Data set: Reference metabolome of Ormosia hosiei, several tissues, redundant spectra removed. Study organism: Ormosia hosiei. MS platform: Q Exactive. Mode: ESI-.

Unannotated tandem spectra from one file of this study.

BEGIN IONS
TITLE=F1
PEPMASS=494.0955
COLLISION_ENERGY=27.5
59.0126 4
61.9872 100
125.0237 2
270.0479 2
271.0508 2
END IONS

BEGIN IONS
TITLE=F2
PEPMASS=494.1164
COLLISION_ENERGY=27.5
57.0334 14
59.0128 8
61.9872 100
71.0127 6
89.0234 3
99.0442 16
101.0234 6
125.0237 27
161.0453 3
329.0871 2
431.1190 5
END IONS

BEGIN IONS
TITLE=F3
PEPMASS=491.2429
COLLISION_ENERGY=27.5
59.0126 31
61.9870 9
70.9977 10
71.0126 5
101.0236 5
121.0287 5
121.1012 11
171.1019 20
197.0209 5
275.2021 41
293.1809 7
293.2131 100
294.2151 9
491.2427 10
END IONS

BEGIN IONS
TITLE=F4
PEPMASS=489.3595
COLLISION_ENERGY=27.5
59.0126 3
78.9580 7
152.9953 15
207.1752 19
237.1861 30
238.1888 2
251.1658 8
253.1807 2
277.2186 2
431.2216 2
443.3547 2
445.1664 2
471.3536 2
489.3601 100
END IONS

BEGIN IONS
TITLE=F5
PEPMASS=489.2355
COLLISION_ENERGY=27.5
59.0126 100
END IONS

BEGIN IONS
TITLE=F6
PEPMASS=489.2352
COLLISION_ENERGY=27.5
59.0126 100
END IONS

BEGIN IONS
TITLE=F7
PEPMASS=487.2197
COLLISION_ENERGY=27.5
59.0126 54
71.0127 7
73.0283 7
95.0492 5
101.0235 4
153.0916 8
161.0967 26
164.0838 4
179.1074 100
180.1110 6
190.0999 5
205.1234 40
223.1340 25
367.1766 3
END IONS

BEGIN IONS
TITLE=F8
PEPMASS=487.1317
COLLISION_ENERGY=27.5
57.0333 4
73.0285 3
101.0235 45
145.0137 100
146.0169 4
146.0455 2
END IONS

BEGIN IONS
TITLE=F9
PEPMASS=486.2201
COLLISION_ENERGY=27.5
59.0126 4
61.9872 100
71.0127 2
END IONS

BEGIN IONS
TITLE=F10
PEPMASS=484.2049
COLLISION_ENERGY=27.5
59.0127 4
61.9872 100
END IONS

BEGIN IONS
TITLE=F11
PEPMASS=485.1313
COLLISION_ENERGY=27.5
177.0190 100
178.0224 5
485.1309 2
END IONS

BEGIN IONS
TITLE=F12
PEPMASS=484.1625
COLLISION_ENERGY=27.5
61.9872 100
78.9581 2
421.1676 10
END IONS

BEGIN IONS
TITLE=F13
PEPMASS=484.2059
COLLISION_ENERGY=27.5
61.9872 100
END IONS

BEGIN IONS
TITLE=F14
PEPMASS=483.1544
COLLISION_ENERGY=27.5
59.0126 2
71.0128 2
78.9579 4
79.9563 2
96.9591 100
98.0238 16
END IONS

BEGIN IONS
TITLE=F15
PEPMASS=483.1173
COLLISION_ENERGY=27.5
59.0126 8
71.0128 7
72.9918 4
75.0077 9
83.0128 4
99.0079 6
103.0028 5
111.0077 5
112.9872 38
145.0136 66
263.0578 9
391.0695 11
451.0909 26
483.1175 100
END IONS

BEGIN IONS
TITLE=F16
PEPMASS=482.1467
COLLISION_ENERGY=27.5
61.9872 100
78.9579 5
152.9953 9
255.2333 27
END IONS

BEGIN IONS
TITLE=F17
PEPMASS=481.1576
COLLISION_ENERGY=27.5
59.0127 63
61.9871 39
71.0128 21
75.0077 30
89.0235 14
123.0080 19
138.0318 16
151.0031 76
153.0553 12
166.0266 98
181.0504 100
211.0599 15
225.0770 11
241.0716 11
END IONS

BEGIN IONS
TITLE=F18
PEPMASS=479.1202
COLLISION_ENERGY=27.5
59.0127 56
71.0126 16
89.0233 11
90.0284 9
149.0601 14
179.0556 17
183.0657 28
208.9440 8
226.0861 10
239.0563 100
312.3842 8
318.3037 9
345.1470 17
END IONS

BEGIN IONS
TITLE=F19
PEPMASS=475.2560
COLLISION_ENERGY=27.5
59.0126 100
109.0288 2
135.0445 5
283.0621 4
311.0570 4
313.1088 8
337.0356 2
END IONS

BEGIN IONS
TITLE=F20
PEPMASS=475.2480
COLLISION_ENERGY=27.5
59.0126 35
70.9360 10
70.9391 8
98.1145 5
177.0289 5
197.0226 9
248.8550 5
277.2180 100
330.6841 6
431.3554 9
437.1626 6
465.4318 6
465.9318 6
END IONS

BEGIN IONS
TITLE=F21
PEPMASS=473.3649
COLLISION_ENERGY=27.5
59.0126 2
60.9919 9
109.0274 1
111.0697 1
149.0963 1
154.8868 1
205.1603 3
409.3483 38
410.3507 6
411.3660 1
455.3560 2
473.3650 100
END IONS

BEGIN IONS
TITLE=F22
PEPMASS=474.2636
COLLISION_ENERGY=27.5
78.9579 100
96.9686 8
152.9953 18
171.0059 21
277.2178 4
400.2271 2
474.2636 64
END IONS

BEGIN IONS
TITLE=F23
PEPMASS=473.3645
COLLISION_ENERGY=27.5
59.0126 1
221.1909 1
261.1873 2
429.3760 1
473.3650 100
END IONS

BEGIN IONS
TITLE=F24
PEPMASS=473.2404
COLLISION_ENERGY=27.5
59.0126 100
END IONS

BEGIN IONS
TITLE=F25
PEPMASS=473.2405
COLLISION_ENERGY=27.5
59.0126 100
END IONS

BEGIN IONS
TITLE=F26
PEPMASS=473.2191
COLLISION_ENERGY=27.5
59.0126 100
END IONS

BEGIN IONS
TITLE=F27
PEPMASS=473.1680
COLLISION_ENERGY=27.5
59.0127 8
71.0127 3
93.0336 28
101.0236 2
117.0334 2
137.0238 100
138.0272 3
269.0459 4
283.0619 7
311.0568 14
341.0676 2
413.0949 3
473.1690 6
END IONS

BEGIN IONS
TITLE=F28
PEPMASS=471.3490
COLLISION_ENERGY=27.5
57.0335 1
59.0127 2
61.9871 1
125.0964 2
187.0980 1
221.1911 1
265.1809 1
283.1930 1
427.3259 1
435.1455 1
471.3502 100
END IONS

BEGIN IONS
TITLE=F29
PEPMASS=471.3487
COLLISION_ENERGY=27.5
471.3489 100
END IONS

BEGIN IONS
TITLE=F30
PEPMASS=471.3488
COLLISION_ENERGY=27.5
59.0126 1
391.3020 1
471.3492 100
END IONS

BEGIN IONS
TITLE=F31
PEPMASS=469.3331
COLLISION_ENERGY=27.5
53.9625 1
59.0126 2
189.1281 1
212.2654 1
233.1547 1
381.3185 5
386.3437 1
393.1000 1
395.2966 3
397.3089 21
397.3502 3
398.3142 3
425.3447 5
469.3328 100
END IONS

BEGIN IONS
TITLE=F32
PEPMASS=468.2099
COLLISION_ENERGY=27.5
59.0126 12
61.0169 3
61.9872 100
70.0214 4
END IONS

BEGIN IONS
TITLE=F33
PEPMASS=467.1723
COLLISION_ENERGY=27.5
283.0612 5
309.1030 9
310.0486 8
311.0561 12
312.0645 25
325.0722 8
326.0793 6
327.0876 7
358.0701 9
381.0984 5
382.1061 4
397.1299 5
428.1115 9
467.1718 100
END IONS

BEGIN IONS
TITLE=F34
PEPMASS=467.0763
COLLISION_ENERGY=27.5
59.0126 30
61.9872 4
71.0127 11
73.0284 5
85.0284 4
89.0233 6
101.0236 8
113.0237 6
117.0549 41
268.0379 5
269.0461 100
270.0495 7
349.1498 5
367.1617 10
END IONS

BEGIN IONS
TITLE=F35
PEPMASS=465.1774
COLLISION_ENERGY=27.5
59.0126 7
61.9870 5
87.0077 100
122.0365 3
130.9978 52
173.0604 5
217.0870 2
218.0950 3
227.0710 2
228.0790 3
254.0435 58
255.0472 4
447.1658 7
465.1774 43
END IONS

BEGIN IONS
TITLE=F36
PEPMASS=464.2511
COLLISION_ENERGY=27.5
59.0127 4
61.9872 100
87.0076 3
END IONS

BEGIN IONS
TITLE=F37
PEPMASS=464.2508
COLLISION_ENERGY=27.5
59.0126 3
61.9872 100
87.0077 8
121.0286 2
122.0365 5
130.9978 2
147.0446 3
211.1338 7
254.0439 3
END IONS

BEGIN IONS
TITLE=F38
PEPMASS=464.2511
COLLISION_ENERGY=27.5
59.0127 4
61.9872 100
87.0077 6
122.0366 2
147.0449 2
211.1338 4
254.0431 2
END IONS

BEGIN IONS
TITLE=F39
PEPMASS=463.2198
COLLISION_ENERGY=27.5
59.0126 5
71.0127 3
83.0491 5
87.0077 7
89.0233 3
101.0235 4
130.9978 3
139.0031 4
163.1123 4
209.1182 100
210.1217 6
227.1289 17
253.0932 12
301.0362 5
END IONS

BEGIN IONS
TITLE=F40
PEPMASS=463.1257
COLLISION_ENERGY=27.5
59.0126 25
71.0127 22
72.9920 39
75.0076 18
85.0284 20
87.0077 14
93.0336 100
103.0027 21
113.0236 26
169.0654 16
173.0602 12
213.0556 53
249.0619 100
463.1189 27
END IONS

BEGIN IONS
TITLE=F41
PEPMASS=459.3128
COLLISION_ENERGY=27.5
71.0126 3
135.0445 5
136.0526 12
137.0232 3
137.0602 3
152.0471 4
164.0473 29
196.0375 10
279.2333 5
397.3145 4
423.2898 5
431.3152 4
441.2999 11
459.3116 100
END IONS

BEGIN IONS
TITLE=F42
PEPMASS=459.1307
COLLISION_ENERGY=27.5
59.0127 11
93.0336 11
109.0286 12
119.0494 17
133.0288 9
147.0446 6
161.0238 11
191.0347 5
237.0773 7
251.0720 4
253.0873 91
254.0907 7
297.0774 100
298.0805 8
END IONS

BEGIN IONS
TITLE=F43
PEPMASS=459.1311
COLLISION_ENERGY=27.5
93.0336 13
109.0286 14
119.0494 20
133.0288 10
147.0446 6
151.0030 5
159.0446 6
191.0348 5
209.0970 5
238.0632 4
253.0874 90
254.0907 7
297.0774 100
298.0806 9
END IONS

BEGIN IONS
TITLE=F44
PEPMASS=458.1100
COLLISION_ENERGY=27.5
59.0126 2
61.9872 100
151.0028 3
END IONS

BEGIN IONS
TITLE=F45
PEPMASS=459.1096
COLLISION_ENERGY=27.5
59.0127 4
161.0239 5
213.0190 5
228.0065 2
241.0144 13
253.0146 2
254.0223 2
269.0098 13
361.0376 3
362.0436 6
373.0343 2
390.0387 3
431.1137 4
459.1091 100
END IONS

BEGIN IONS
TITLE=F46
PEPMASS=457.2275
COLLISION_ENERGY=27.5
99.9248 5
100.9327 2
115.9199 100
116.9200 5
116.9279 6
172.9543 6
457.2277 7
END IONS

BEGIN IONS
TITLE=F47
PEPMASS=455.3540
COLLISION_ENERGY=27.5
407.3302 1
455.3540 100
END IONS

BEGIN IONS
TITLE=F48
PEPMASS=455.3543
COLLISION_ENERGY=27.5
59.0128 1
70.0671 1
70.0712 1
455.3546 100
END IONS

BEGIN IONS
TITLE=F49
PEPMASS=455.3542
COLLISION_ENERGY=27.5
59.0126 1
369.3054 1
455.3544 100
END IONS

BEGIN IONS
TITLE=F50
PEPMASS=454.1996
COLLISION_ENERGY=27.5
61.9872 5
121.0526 8
146.0605 19
227.0824 6
241.0985 14
255.1144 9
269.1299 6
286.1328 9
300.1123 6
318.1228 5
392.1990 9
410.2090 5
436.1891 5
454.1994 100
END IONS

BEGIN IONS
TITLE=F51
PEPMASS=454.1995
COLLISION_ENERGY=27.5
61.9872 5
121.0526 7
146.0605 18
227.0828 15
241.0985 21
242.1055 5
255.1142 15
268.1217 4
269.1300 7
270.1375 4
300.1123 5
392.1988 8
436.1883 4
454.1992 100
END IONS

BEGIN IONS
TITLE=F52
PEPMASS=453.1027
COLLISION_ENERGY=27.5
78.9579 100
110.9844 100
453.1027 4
END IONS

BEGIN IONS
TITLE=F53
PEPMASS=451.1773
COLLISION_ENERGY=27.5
59.0126 12
78.9580 5
322.0489 3
323.0564 17
337.0695 2
365.1034 8
366.1110 12
381.0893 3
381.1391 5
393.0990 11
412.1132 2
436.1532 20
437.1506 2
451.1749 100
END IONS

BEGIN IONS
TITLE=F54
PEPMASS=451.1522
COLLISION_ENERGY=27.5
61.9871 10
81.0335 23
83.0492 69
125.0237 9
207.1501 9
224.1768 12
225.1609 35
333.2302 12
375.0992 21
403.0937 12
421.1049 45
433.3192 19
436.1283 14
451.1535 100
END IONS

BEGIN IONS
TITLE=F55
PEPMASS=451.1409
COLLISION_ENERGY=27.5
133.0288 28
148.0159 19
347.0928 48
349.1082 23
350.0789 18
365.1036 23
375.0883 100
377.1030 32
390.0745 22
393.0974 97
418.1058 52
419.1538 20
433.1297 83
436.1533 93
END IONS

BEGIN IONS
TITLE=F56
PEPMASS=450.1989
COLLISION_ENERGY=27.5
59.0126 11
61.9871 100
71.0127 2
89.0236 2
101.0236 2
387.1675 3
END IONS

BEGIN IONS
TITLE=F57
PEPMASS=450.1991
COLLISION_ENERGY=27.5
59.0126 10
61.9872 100
END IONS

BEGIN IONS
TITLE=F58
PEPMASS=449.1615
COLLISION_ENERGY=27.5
59.0126 4
78.9580 16
152.9953 33
255.0662 4
307.0980 4
319.0979 4
335.0933 10
347.0935 7
348.1010 5
363.0885 12
364.0957 11
379.1199 4
434.1381 11
449.1618 100
END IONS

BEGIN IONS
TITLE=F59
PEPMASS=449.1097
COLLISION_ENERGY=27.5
61.9871 57
81.0334 14
95.0492 7
99.0441 13
117.0337 11
123.0444 7
125.0237 47
167.0345 100
197.0453 21
259.0618 13
269.0451 12
287.0561 8
329.0674 20
449.1095 18
END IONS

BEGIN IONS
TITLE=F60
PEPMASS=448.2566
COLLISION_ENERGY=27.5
59.0127 7
61.9872 100
62.9629 2
78.9579 7
80.9737 3
355.1680 2
385.1803 2
END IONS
